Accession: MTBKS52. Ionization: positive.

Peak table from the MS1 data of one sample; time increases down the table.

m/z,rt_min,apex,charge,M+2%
261.226,11.50,1.4e1,-,-
507.282,11.50,1.3e1,-,-
100.014,11.50,1.0e1,-,-
243.878,11.50,6.1e0,-,-
145.943,11.50,5.1e0,-,-
167.991,11.50,5.1e0,-,-
489.272,11.51,9.1e0,-,-
258.891,11.51,7.1e0,-,-
311.037,11.51,4.2e0,-,-
501.261,11.52,6.1e0,-,-
354.274,11.53,1.7e1,-,-
532.344,11.53,1.8e1,-,-
568.229,11.53,7.1e0,-,-
110.527,11.53,4.1e0,-,-
112.520,11.54,1.9e1,-,-
579.276,11.55,2.5e1,-,-
145.961,11.55,1.3e1,-,-
102.132,11.55,6.1e0,-,-
288.629,11.55,4.7e0,-,-
309.202,11.56,5.1e0,-,-
159.974,11.57,8.1e0,-,-
144.986,11.57,7.1e0,-,-
111.523,11.58,2.5e1,-,-
138.972,11.58,8.1e0,-,-
479.299,11.59,3.4e1,-,-
130.965,11.59,1.4e1,-,-
102.095,11.59,1.0e1,-,-
335.267,11.60,3.8e1,-,-
487.254,11.60,2.2e1,-,-
115.969,11.60,2.1e1,-,-
333.243,11.60,1.5e1,-,-
112.518,11.60,1.1e1,-,-
137.973,11.60,7.1e0,-,-
182.981,11.61,2.3e1,-,-
195.984,11.61,4.1e0,-,-
527.244,11.61,4.1e0,-,-
559.149,11.62,7.1e0,-,-
140.999,11.63,1.6e1,-,-
178.988,11.63,6.1e0,-,-
113.016,11.64,1.5e1,-,-
488.251,11.64,9.1e0,-,-
142.995,11.64,8.1e0,-,-
245.878,11.64,3.1e0,-,-
579.299,11.65,1.7e1,-,-
130.012,11.65,5.1e0,-,-
101.076,11.66,1.6e1,-,-
126.975,11.67,5.1e0,-,-
114.017,11.67,5.1e0,-,-
537.297,11.68,1.0e1,-,-
112.522,11.69,1.6e1,-,-
102.136,11.69,6.1e0,-,-
143.964,11.70,3.3e1,-,-
184.987,11.70,3.0e1,-,-
101.009,11.70,6.1e0,-,-
111.521,11.71,2.5e1,-,-
113.019,11.71,1.7e1,-,-
100.511,11.73,4.1e1,-,-
241.893,11.73,1.7e1,-,-
137.976,11.73,8.1e0,-,-
497.340,11.73,8.1e0,-,-
522.295,11.74,2.0e1,-,-
117.962,11.74,1.2e1,-,-
144.987,11.74,1.1e1,-,-
110.519,11.74,9.1e0,-,-
261.226,11.75,1.1e1,-,-
128.953,11.75,1.8e1,-,-
130.968,11.75,1.8e1,-,-
119.970,11.75,4.1e0,-,-
149.953,11.76,5.1e0,-,-
243.890,11.77,1.2e1,-,-
159.965,11.77,8.1e0,-,-
102.131,11.77,6.1e0,-,-
471.240,11.77,6.0e0,-,-
201.018,11.78,1.0e1,-,-
145.955,11.79,1.7e1,-,-
102.092,11.79,1.4e1,-,-
178.999,11.79,1.0e1,-,-
165.987,11.79,9.1e0,-,-
149.021,11.79,5.1e0,-,-
337.279,11.80,1.6e1,-,-
102.512,11.81,7.1e0,-,-
223.991,11.82,1.3e1,-,-
137.969,11.82,9.2e0,-,-
111.980,11.83,1.1e1,-,-
183.960,11.83,4.1e0,-,-
143.962,11.84,2.4e1,-,-
101.014,11.84,8.7e0,-,-
185.994,11.84,8.1e0,-,-
126.966,11.84,5.1e0,-,-
184.989,11.85,2.6e1,-,-
101.074,11.85,1.2e1,-,-
158.017,11.86,7.1e0,-,-
112.969,11.87,1.2e1,-,-
102.509,11.87,4.1e0,-,-
258.894,11.88,1.0e1,-,-
107.073,11.88,6.1e0,-,-
101.969,11.88,4.1e0,-,-
110.020,11.89,3.2e1,-,-
528.415,11.89,2.6e1,-,-
137.967,11.90,6.5e0,-,-
